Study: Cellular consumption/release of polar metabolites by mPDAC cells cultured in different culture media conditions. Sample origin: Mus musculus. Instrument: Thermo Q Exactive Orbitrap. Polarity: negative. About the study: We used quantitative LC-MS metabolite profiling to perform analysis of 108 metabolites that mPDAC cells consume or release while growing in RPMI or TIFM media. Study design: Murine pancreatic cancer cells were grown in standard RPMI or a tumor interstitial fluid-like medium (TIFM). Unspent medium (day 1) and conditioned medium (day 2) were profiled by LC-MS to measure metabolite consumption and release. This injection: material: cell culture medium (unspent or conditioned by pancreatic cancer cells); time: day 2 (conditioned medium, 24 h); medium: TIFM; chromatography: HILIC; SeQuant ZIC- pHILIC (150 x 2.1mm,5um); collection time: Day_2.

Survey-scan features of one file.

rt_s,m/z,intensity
688,176.458,3.0e4
688,463.810,3.0e4
688,74.200,2.5e4
690,192.244,3.4e4
690,74.203,2.9e4
690,113.226,2.6e4
690,81.197,2.3e4
691,132.998,2.6e5
691,299.017,6.5e4
691,325.080,4.8e4
691,393.047,4.1e4
691,384.521,3.6e4
691,104.004,2.6e4
692,423.942,8.9e4
692,222.064,4.6e4
692,394.036,3.8e4
692,250.852,2.6e4
693,387.013,1.7e5
693,272.949,1.6e5
693,161.047,9.6e4
693,320.070,8.6e4
693,296.059,7.6e4
693,315.960,7.4e4
693,394.934,6.8e4
693,396.995,4.4e4
693,362.999,4.0e4
693,205.054,3.8e4
693,367.108,2.6e4
693,159.546,2.5e4
693,113.025,2.1e4
693,411.495,2.1e4
694,308.971,2.1e5
694,394.850,9.3e4
694,320.970,6.3e4
694,96.974,5.6e4
694,285.021,5.4e4
694,183.056,4.9e4
694,416.969,3.4e4
694,446.980,3.0e4
694,201.040,3.0e4
